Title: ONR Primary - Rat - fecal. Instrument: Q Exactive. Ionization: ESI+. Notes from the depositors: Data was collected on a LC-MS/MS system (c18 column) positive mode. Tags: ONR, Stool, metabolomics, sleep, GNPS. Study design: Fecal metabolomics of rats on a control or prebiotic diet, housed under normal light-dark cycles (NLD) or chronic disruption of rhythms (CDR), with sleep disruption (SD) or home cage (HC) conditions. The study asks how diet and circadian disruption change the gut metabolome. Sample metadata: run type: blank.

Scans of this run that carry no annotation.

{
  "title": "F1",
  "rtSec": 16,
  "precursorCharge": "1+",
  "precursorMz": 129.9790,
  "Mz": [125.0114, 124.9737, 120.0323, 119.0359, 107.0008, 106.9631, 106.0040, 102.0219, 101.0249, 88.9905, 88.9526, 87.9933, 84.9597, 84.0444, 84.0114, 75.9450, 71.9521, 70.9804, 60.9580, 56.9652, 55.9348],
  "rel_int": [51, 65, 99, 37, 257, 180, 111, 290, 107, 148, 999, 49, 179, 34, 49, 43, 226, 121, 63, 585, 46]
}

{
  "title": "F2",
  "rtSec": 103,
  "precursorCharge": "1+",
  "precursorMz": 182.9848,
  "Mz": [143.9970, 125.9860, 120.9805, 115.9650, 113.9638, 102.9701, 84.9598],
  "rel_int": [156, 44, 33, 30, 51, 194, 999]
}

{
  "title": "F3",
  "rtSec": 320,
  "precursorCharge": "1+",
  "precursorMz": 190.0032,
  "Mz": [166.9877, 149.0237, 148.9772, 105.9633],
  "rel_int": [999, 422, 513, 122]
}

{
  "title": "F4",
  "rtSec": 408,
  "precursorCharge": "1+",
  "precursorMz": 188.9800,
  "Mz": [167.0554, 166.9870, 155.0022, 149.0233, 148.0864, 121.0287, 107.0605],
  "rel_int": [200, 65, 32, 999, 50, 33, 31]
}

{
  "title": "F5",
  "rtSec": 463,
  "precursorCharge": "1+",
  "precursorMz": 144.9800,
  "Mz": [144.9820, 121.9660, 103.9555, 62.9294],
  "rel_int": [55, 999, 128, 197]
}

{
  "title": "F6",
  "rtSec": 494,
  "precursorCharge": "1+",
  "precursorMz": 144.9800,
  "Mz": [144.9821, 121.9661, 103.9555, 62.9294],
  "rel_int": [53, 999, 125, 185]
}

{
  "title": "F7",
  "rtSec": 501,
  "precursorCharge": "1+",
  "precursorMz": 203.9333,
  "Mz": [162.9073, 139.9673, 131.9745, 130.9774, 121.9571, 113.9637, 112.9666, 111.9687, 92.8716, 71.9405, 51.9284],
  "rel_int": [76, 75, 119, 440, 218, 358, 999, 59, 52, 64, 43]
}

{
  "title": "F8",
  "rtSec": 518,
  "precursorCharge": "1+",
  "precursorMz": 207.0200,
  "Mz": [184.0016, 165.9909, 156.9904, 133.9746, 116.9724, 115.9640],
  "rel_int": [117, 65, 43, 314, 47, 999]
}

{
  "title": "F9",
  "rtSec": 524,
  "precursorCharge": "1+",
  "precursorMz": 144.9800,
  "Mz": [144.9821, 121.9661, 103.9555, 62.9294],
  "rel_int": [56, 999, 125, 179]
}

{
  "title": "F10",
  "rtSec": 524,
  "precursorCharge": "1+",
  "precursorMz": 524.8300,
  "Mz": [320.8652, 267.1723, 252.8765, 184.8889, 181.8688, 65.8826, 55.9282],
  "rel_int": [283, 65, 728, 999, 72, 53, 54]
}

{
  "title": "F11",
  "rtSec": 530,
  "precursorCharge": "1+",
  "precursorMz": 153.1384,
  "Mz": [153.1386, 135.9704, 117.9595, 115.9641, 112.9668, 112.0177, 111.9684, 101.0107, 100.0139, 98.0072, 97.0096, 90.0011, 89.0020, 88.0043, 71.9404, 70.9582, 55.0604],
  "rel_int": [999, 17, 86, 22, 34, 35, 26, 67, 72, 147, 67, 17, 343, 34, 23, 14, 13]
}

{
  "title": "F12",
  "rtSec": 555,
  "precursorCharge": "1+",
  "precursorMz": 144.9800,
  "Mz": [144.9821, 121.9661, 103.9555, 62.9294],
  "rel_int": [58, 999, 125, 190]
}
